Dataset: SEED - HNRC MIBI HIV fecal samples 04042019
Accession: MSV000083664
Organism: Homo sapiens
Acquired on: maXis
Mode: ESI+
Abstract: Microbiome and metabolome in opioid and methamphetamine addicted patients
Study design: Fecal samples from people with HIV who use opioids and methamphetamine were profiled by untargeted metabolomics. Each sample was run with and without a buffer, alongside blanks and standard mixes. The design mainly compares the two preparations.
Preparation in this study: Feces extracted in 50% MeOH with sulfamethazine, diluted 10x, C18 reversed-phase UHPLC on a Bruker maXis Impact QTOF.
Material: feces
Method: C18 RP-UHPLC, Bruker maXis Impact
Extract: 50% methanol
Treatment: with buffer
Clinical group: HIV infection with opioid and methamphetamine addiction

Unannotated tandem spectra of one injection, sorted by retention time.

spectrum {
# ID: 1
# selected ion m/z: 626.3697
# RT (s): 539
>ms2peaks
#1 [626.3688, 999]
#2 [623.0467, 171]
#3 [624.0460, 54]
#4 [581.3781, 40]
#5 [233.1957, 36]
#6 [493.3255, 24]
#7 [537.3518, 24]
#8 [277.2248, 20]
#9 [541.0197, 19]
#10 [594.3849, 18]
#11 [121.0687, 17]
#12 [449.2969, 15]
#13 [582.3857, 15]
#14 [563.3692, 12]
#15 [519.3420, 11]
#16 [538.3577, 10]
#17 [147.0858, 10]
#18 [607.3966, 10]
}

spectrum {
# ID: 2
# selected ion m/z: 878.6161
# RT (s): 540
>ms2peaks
#1 [878.6160, 999]
#2 [254.2177, 20]
#3 [255.2206, 13]
#4 [857.6337, 7]
#5 [858.6379, 7]
#6 [299.2483, 5]
#7 [298.2465, 5]
}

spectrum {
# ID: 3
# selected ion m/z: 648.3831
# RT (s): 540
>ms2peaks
#1 [648.3826, 999]
#2 [233.1966, 79]
#3 [277.2233, 42]
#4 [625.4080, 33]
#5 [626.4048, 22]
#6 [133.0903, 20]
#7 [537.3475, 18]
#8 [407.2165, 17]
#9 [616.3964, 16]
#10 [165.0956, 16]
#11 [616.8817, 15]
#12 [89.0623, 15]
#13 [582.3842, 14]
#14 [581.3801, 13]
#15 [147.0849, 13]
#16 [234.2022, 12]
#17 [121.0678, 11]
#18 [449.2987, 10]
}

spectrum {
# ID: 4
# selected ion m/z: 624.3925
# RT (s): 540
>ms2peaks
#1 [622.0426, 999]
#2 [540.0200, 110]
#3 [558.0303, 39]
#4 [478.0009, 38]
}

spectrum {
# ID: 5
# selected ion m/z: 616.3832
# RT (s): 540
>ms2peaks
#1 [616.3812, 999]
#2 [540.0178, 320]
#3 [477.9966, 118]
#4 [558.0271, 100]
#5 [233.1981, 89]
#6 [331.9581, 86]
#7 [393.9813, 79]
#8 [476.0109, 76]
#9 [456.0007, 53]
#10 [277.2229, 49]
#11 [165.0968, 45]
#12 [121.0685, 43]
#13 [413.9965, 38]
#14 [353.9706, 34]
#15 [395.9763, 34]
#16 [581.3792, 33]
#17 [234.2009, 32]
#18 [147.0867, 31]
}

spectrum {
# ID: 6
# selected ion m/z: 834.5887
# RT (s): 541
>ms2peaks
#1 [834.5891, 999]
#2 [254.2182, 15]
#3 [255.2218, 9]
}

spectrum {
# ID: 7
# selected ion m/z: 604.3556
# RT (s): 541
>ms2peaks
#1 [604.3553, 999]
#2 [581.3815, 44]
#3 [233.1961, 39]
#4 [537.3506, 35]
#5 [493.3264, 27]
#6 [121.0684, 23]
#7 [449.2995, 22]
#8 [277.2253, 21]
#9 [582.3818, 16]
#10 [147.0843, 12]
#11 [572.3696, 12]
#12 [563.3685, 9]
#13 [538.3610, 9]
#14 [572.8722, 9]
#15 [494.3326, 8]
#16 [234.2017, 8]
#17 [519.3440, 8]
#18 [165.0948, 7]
}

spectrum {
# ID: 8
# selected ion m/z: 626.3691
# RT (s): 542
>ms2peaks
#1 [626.3701, 999]
#2 [623.0458, 488]
#3 [624.0482, 126]
#4 [541.0194, 43]
#5 [581.3796, 43]
#6 [233.1967, 42]
#7 [537.3566, 28]
#8 [622.0392, 28]
#9 [277.2252, 27]
#10 [594.3801, 21]
#11 [559.0309, 19]
#12 [121.0702, 19]
#13 [479.0002, 17]
#14 [540.0149, 15]
}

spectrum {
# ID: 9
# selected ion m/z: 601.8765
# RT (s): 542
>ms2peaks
#1 [581.3803, 999]
#2 [233.1965, 963]
#3 [277.2230, 696]
#4 [537.3519, 679]
#5 [493.3275, 518]
#6 [121.0685, 475]
#7 [582.3806, 454]
#8 [449.2953, 389]
#9 [147.0856, 306]
#10 [572.3732, 299]
#11 [165.0987, 210]
#12 [519.3431, 194]
#13 [572.8726, 185]
#14 [89.0634, 182]
#15 [494.3344, 179]
#16 [538.3628, 177]
#17 [163.1179, 162]
#18 [363.1905, 156]
}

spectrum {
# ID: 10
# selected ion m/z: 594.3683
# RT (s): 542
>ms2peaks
#1 [594.3705, 999]
#2 [581.3798, 106]
#3 [277.2229, 52]
#4 [537.3477, 50]
#5 [451.2360, 47]
#6 [407.2120, 37]
#7 [233.1957, 35]
#8 [184.8942, 30]
#9 [582.3813, 30]
}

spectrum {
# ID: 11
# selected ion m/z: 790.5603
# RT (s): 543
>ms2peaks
#1 [790.5605, 999]
#2 [254.2168, 8]
#3 [255.2211, 8]
}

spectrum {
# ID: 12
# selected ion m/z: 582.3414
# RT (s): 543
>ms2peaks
#1 [582.3411, 999]
#2 [537.3481, 45]
#3 [233.1970, 34]
#4 [493.3261, 27]
#5 [449.2983, 24]
#6 [538.3522, 15]
#7 [121.0701, 13]
#8 [526.2740, 12]
#9 [494.3277, 12]
#10 [550.3707, 10]
#11 [147.0851, 9]
#12 [563.3719, 9]
#13 [519.3355, 7]
#14 [550.8607, 7]
#15 [277.2276, 6]
#16 [450.2990, 6]
#17 [557.3090, 5]
#18 [259.2154, 5]
}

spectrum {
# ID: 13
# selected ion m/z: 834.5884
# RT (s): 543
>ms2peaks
#1 [834.5878, 999]
#2 [255.2206, 11]
#3 [254.2185, 9]
}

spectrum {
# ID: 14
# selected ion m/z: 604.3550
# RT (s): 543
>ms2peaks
#1 [604.3544, 999]
#2 [233.1935, 43]
#3 [493.3293, 42]
#4 [581.3768, 40]
#5 [537.3508, 36]
#6 [277.2214, 31]
#7 [121.0677, 29]
#8 [147.0865, 20]
#9 [563.3692, 17]
#10 [165.0958, 17]
#11 [449.3013, 16]
#12 [583.3847, 13]
#13 [89.0630, 10]
#14 [278.2261, 9]
#15 [117.0999, 9]
#16 [363.1884, 9]
#17 [582.3896, 9]
#18 [234.1980, 9]
}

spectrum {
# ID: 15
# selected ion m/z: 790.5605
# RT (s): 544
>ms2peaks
#1 [790.5607, 999]
#2 [254.2179, 13]
#3 [255.2213, 7]
}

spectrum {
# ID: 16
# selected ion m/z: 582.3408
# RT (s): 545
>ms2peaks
#1 [582.3408, 999]
#2 [537.3523, 64]
#3 [493.3257, 44]
#4 [550.3604, 26]
#5 [164.9240, 24]
#6 [494.3208, 20]
#7 [121.0693, 19]
#8 [449.2925, 19]
#9 [475.3174, 18]
#10 [363.1870, 18]
#11 [563.3683, 18]
#12 [519.3409, 16]
#13 [165.0934, 14]
#14 [271.1566, 13]
#15 [431.2894, 13]
#16 [233.1971, 12]
#17 [277.2239, 12]
#18 [538.3636, 11]
}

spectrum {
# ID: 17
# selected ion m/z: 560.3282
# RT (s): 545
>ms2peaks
#1 [560.3268, 999]
#2 [537.3532, 96]
#3 [493.3274, 67]
#4 [233.1975, 42]
#5 [449.2991, 41]
#6 [277.2207, 30]
#7 [121.0687, 27]
#8 [538.3588, 26]
#9 [494.3269, 23]
#10 [149.1006, 19]
#11 [513.2789, 15]
#12 [475.3087, 15]
#13 [519.3499, 14]
#14 [407.2187, 13]
#15 [165.0951, 13]
#16 [450.3069, 12]
#17 [234.1994, 11]
#18 [278.2247, 11]
}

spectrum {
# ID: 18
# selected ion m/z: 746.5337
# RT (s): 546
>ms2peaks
#1 [746.5338, 999]
#2 [493.3261, 6]
#3 [254.2179, 5]
}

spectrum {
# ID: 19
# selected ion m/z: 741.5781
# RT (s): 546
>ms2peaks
#1 [254.2182, 999]
#2 [542.3815, 314]
#3 [724.5502, 269]
#4 [255.2215, 206]
#5 [298.2444, 190]
#6 [725.5549, 137]
#7 [543.3857, 85]
#8 [430.2547, 53]
#9 [612.4304, 35]
#10 [277.2218, 35]
#11 [342.2729, 32]
#12 [726.5621, 31]
#13 [299.2491, 30]
#14 [233.1959, 30]
}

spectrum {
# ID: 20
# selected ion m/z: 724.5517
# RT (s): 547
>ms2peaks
#1 [254.2177, 999]
#2 [542.3785, 323]
#3 [298.2455, 213]
#4 [255.2223, 163]
#5 [724.5498, 128]
#6 [543.3893, 120]
#7 [277.2216, 60]
#8 [233.1972, 60]
#9 [299.2461, 60]
#10 [612.4144, 45]
#11 [342.2672, 40]
#12 [430.2538, 40]
}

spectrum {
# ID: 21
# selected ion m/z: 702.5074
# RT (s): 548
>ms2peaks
#1 [702.5066, 999]
#2 [449.3006, 8]
}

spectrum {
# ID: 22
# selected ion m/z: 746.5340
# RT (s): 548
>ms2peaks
#1 [746.5338, 999]
#2 [464.2931, 6]
}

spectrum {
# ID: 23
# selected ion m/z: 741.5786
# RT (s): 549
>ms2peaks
#1 [254.2183, 999]
#2 [739.4924, 920]
#3 [298.2451, 220]
#4 [255.2231, 158]
#5 [724.5477, 153]
#6 [542.3833, 150]
#7 [725.5510, 124]
#8 [306.2845, 98]
#9 [543.3809, 85]
#10 [164.9260, 63]
#11 [612.4163, 47]
#12 [165.0933, 46]
#13 [464.2895, 41]
#14 [299.2523, 40]
#15 [233.1945, 39]
#16 [278.2269, 33]
#17 [304.2715, 32]
#18 [726.5620, 31]
}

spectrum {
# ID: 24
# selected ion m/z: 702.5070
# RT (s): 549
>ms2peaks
#1 [702.5066, 999]
#2 [449.2967, 7]
}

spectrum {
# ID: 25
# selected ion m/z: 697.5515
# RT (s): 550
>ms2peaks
#1 [254.2187, 999]
#2 [498.3532, 343]
#3 [680.5226, 218]
#4 [255.2213, 207]
#5 [298.2448, 198]
#6 [681.5278, 113]
#7 [386.2313, 105]
#8 [568.3940, 86]
#9 [499.3618, 84]
#10 [695.4614, 72]
#11 [449.2933, 56]
#12 [500.3564, 41]
#13 [299.2472, 38]
#14 [386.2964, 37]
#15 [431.2871, 34]
}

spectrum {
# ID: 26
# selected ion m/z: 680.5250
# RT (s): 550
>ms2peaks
#1 [254.2182, 999]
#2 [498.3547, 339]
#3 [255.2220, 252]
#4 [298.2451, 204]
#5 [499.3517, 137]
#6 [277.2249, 108]
#7 [680.5216, 87]
#8 [386.2253, 85]
#9 [664.6457, 81]
#10 [142.9436, 79]
#11 [568.4013, 77]
#12 [280.2654, 65]
#13 [299.2545, 54]
#14 [263.2531, 54]
#15 [538.5306, 49]
#16 [233.1948, 42]
#17 [539.5401, 42]
#18 [678.5191, 38]
}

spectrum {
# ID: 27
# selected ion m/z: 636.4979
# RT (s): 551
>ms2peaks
#1 [254.2174, 999]
#2 [454.3277, 437]
#3 [255.2220, 203]
#4 [342.2003, 187]
#5 [298.2461, 168]
#6 [455.3307, 137]
#7 [636.4971, 91]
#8 [456.3328, 77]
#9 [277.2214, 59]
#10 [634.1599, 57]
#11 [299.2489, 54]
#12 [524.3766, 43]
#13 [343.1962, 41]
#14 [633.1629, 39]
#15 [284.8190, 35]
#16 [226.2252, 34]
#17 [525.3748, 32]
#18 [234.1981, 31]
}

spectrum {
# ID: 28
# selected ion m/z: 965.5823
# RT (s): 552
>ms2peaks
#1 [965.5849, 999]
#2 [537.3440, 27]
#3 [233.1983, 21]
#4 [493.3333, 15]
#5 [277.2259, 14]
#6 [405.2718, 13]
#7 [133.0890, 12]
#8 [962.6343, 11]
}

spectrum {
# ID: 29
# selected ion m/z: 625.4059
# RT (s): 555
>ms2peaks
#1 [622.0412, 999]
#2 [623.0443, 235]
#3 [540.0170, 128]
#4 [625.4045, 119]
#5 [477.9983, 46]
#6 [558.0262, 39]
}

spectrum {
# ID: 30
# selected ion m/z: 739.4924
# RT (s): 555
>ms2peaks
#1 [739.4918, 999]
#2 [304.2689, 112]
#3 [736.5455, 110]
#4 [306.2877, 45]
#5 [309.2599, 31]
#6 [737.5557, 28]
#7 [184.8935, 26]
#8 [736.8145, 25]
#9 [164.9232, 25]
}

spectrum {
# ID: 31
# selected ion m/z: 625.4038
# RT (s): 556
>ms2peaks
#1 [622.0412, 999]
#2 [623.0443, 260]
#3 [540.0173, 141]
#4 [625.4050, 120]
#5 [477.9986, 60]
#6 [558.0272, 37]
#7 [393.9793, 32]
#8 [541.0211, 31]
}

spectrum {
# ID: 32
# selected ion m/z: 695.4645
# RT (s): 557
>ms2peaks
#1 [695.4628, 999]
#2 [692.4857, 46]
#3 [413.2793, 41]
}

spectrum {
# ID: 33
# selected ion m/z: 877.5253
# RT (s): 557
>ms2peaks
#1 [877.5276, 999]
#2 [449.2941, 62]
#3 [405.2701, 50]
#4 [277.2193, 48]
#5 [806.5138, 38]
#6 [875.4595, 38]
#7 [175.1369, 35]
#8 [493.3227, 35]
#9 [807.5256, 29]
#10 [875.5459, 28]
}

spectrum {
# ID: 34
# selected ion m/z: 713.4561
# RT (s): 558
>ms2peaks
#1 [713.4587, 999]
#2 [710.1768, 178]
#3 [711.1846, 132]
#4 [536.5184, 91]
#5 [554.5201, 39]
#6 [262.2608, 31]
#7 [537.5176, 28]
#8 [263.2602, 25]
#9 [538.5233, 21]
}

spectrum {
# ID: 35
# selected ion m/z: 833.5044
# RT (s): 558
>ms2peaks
#1 [833.5033, 999]
#2 [449.3015, 74]
#3 [405.2721, 69]
#4 [361.2537, 62]
#5 [663.5464, 50]
#6 [300.8164, 39]
#7 [510.2745, 35]
#8 [282.2831, 33]
#9 [492.3453, 31]
}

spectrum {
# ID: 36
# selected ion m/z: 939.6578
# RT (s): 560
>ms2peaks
#1 [939.6566, 999]
#2 [227.2060, 43]
#3 [233.1966, 17]
#4 [277.2252, 15]
#5 [936.7051, 13]
#6 [510.2747, 12]
#7 [935.7092, 12]
}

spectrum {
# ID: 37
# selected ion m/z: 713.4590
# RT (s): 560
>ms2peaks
#1 [713.4590, 999]
#2 [536.5136, 251]
#3 [282.2882, 64]
#4 [537.5146, 64]
#5 [710.1844, 61]
#6 [711.1877, 48]
#7 [554.5250, 35]
#8 [264.2749, 32]
#9 [521.2792, 23]
#10 [522.2785, 21]
#11 [711.5168, 20]
}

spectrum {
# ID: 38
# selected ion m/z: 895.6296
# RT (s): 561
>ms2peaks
#1 [895.6299, 999]
#2 [227.2045, 31]
#3 [228.2082, 25]
#4 [277.2233, 9]
#5 [892.6922, 8]
#6 [891.6761, 8]
#7 [838.5458, 6]
#8 [839.5305, 6]
#9 [893.6880, 5]
}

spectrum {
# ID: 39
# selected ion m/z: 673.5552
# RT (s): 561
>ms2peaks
#1 [355.2703, 999]
#2 [670.4342, 680]
#3 [337.2597, 459]
#4 [309.2632, 398]
#5 [356.2730, 342]
#6 [671.4332, 221]
#7 [357.2844, 186]
#8 [245.1597, 150]
#9 [310.2677, 129]
#10 [373.2811, 109]
#11 [163.1524, 76]
#12 [338.2576, 75]
#13 [227.1483, 72]
#14 [201.1672, 63]
#15 [259.1756, 57]
#16 [215.1842, 55]
#17 [327.2777, 54]
#18 [265.2584, 50]
}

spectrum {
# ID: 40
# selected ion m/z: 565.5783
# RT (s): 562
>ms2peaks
#1 [282.2857, 999]
#2 [310.3175, 946]
#3 [311.3207, 242]
#4 [299.3109, 239]
#5 [327.3430, 220]
#6 [283.2888, 189]
#7 [281.2997, 149]
#8 [309.3347, 126]
#9 [565.5789, 65]
#10 [328.3486, 51]
#11 [184.8929, 39]
#12 [300.3137, 32]
}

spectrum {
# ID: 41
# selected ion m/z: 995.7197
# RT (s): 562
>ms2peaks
#1 [995.7194, 999]
#2 [309.2854, 57]
#3 [310.2870, 23]
#4 [991.7698, 17]
#5 [992.7758, 16]
}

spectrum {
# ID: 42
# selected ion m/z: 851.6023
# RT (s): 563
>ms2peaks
#1 [851.6028, 999]
#2 [227.2062, 25]
#3 [228.2121, 16]
#4 [848.6555, 7]
#5 [847.6533, 5]
}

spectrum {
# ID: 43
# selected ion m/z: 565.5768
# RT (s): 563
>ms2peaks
#1 [282.2860, 999]
#2 [310.3178, 989]
#3 [283.2896, 208]
#4 [299.3103, 202]
#5 [311.3221, 194]
#6 [327.3449, 187]
#7 [309.3336, 173]
#8 [281.3022, 137]
#9 [328.3452, 74]
#10 [300.3158, 46]
#11 [565.5754, 46]
}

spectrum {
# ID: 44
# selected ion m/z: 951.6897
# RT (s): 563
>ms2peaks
#1 [951.6915, 999]
#2 [310.2913, 48]
#3 [309.2850, 42]
#4 [948.7528, 11]
#5 [311.2933, 10]
#6 [947.7517, 7]
#7 [278.2241, 6]
#8 [949.6870, 6]
}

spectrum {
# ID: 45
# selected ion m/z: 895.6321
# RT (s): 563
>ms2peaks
#1 [895.6284, 999]
#2 [277.2211, 26]
#3 [838.5252, 23]
#4 [839.5309, 18]
#5 [893.6395, 18]
}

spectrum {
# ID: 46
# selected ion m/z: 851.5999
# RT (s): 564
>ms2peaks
#1 [851.6019, 999]
#2 [227.2040, 36]
#3 [228.2112, 31]
#4 [588.5468, 5]
}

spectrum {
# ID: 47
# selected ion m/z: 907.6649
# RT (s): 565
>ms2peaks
#1 [907.6642, 999]
#2 [309.2875, 34]
#3 [310.2888, 25]
#4 [851.5983, 6]
#5 [903.6976, 5]
}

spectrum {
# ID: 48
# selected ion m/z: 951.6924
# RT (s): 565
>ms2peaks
#1 [951.6922, 999]
#2 [949.6846, 98]
#3 [310.2880, 56]
#4 [309.2845, 38]
#5 [838.5162, 20]
}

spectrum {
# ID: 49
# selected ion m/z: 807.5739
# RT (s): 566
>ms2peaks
#1 [807.5748, 999]
#2 [227.2056, 25]
#3 [228.2087, 16]
#4 [229.2166, 6]
}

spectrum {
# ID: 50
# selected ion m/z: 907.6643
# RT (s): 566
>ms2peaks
#1 [907.6645, 999]
#2 [309.2848, 38]
#3 [310.2886, 30]
#4 [905.5768, 7]
#5 [904.7095, 5]
}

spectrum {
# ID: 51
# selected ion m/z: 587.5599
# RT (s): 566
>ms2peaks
#1 [587.5594, 999]
#2 [558.0193, 29]
#3 [584.3828, 18]
}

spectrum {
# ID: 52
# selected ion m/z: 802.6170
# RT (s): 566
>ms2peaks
#1 [227.2062, 999]
#2 [802.6177, 155]
#3 [228.2083, 139]
#4 [277.2218, 98]
#5 [233.1956, 72]
}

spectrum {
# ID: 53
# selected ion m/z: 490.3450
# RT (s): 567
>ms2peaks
#1 [490.3442, 999]
#2 [208.0466, 146]
#3 [209.0515, 25]
#4 [184.8952, 24]
#5 [472.3289, 23]
#6 [121.0697, 17]
#7 [488.3532, 17]
#8 [473.3333, 14]
}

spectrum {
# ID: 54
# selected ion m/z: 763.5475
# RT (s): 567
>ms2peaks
#1 [763.5471, 999]
#2 [227.2064, 22]
#3 [228.2093, 12]
#4 [355.2742, 8]
#5 [480.2872, 7]
#6 [309.2653, 7]
}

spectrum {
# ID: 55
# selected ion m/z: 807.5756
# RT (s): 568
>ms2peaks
#1 [807.5751, 999]
#2 [227.2060, 21]
#3 [228.2061, 18]
#4 [804.6187, 16]
#5 [148.0081, 10]
#6 [504.2828, 9]
#7 [229.2115, 8]
#8 [488.2883, 8]
#9 [278.2306, 7]
#10 [489.2952, 6]
#11 [805.5527, 6]
#12 [184.0772, 5]
}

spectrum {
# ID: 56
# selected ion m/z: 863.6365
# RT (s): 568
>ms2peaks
#1 [863.6373, 999]
#2 [309.2883, 27]
#3 [310.2899, 21]
#4 [277.2249, 6]
#5 [861.6605, 6]
#6 [311.2944, 5]
#7 [807.5076, 5]
}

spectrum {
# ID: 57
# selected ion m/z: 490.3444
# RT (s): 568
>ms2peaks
#1 [490.3435, 999]
#2 [208.0470, 145]
#3 [209.0539, 44]
#4 [472.3275, 29]
#5 [210.0493, 20]
#6 [473.3365, 20]
#7 [381.1968, 17]
#8 [142.0611, 14]
#9 [488.3754, 13]
}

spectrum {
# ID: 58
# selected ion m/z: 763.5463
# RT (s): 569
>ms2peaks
#1 [763.5465, 999]
#2 [227.2065, 20]
#3 [228.2107, 11]
#4 [704.6279, 8]
#5 [309.2658, 7]
#6 [480.2885, 7]
#7 [148.0093, 6]
#8 [337.2588, 6]
#9 [355.2687, 5]
}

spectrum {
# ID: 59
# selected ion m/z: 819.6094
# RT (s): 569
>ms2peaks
#1 [819.6099, 999]
#2 [488.2894, 34]
#3 [148.0082, 14]
#4 [310.2890, 12]
#5 [489.2897, 10]
#6 [309.2852, 8]
#7 [490.2844, 7]
#8 [184.0780, 7]
}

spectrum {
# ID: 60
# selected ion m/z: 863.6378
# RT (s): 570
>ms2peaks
#1 [863.6368, 999]
#2 [861.6187, 189]
#3 [309.2833, 26]
#4 [806.5176, 25]
#5 [310.2889, 22]
#6 [808.5281, 20]
#7 [308.3162, 15]
#8 [277.2206, 12]
#9 [397.2731, 11]
}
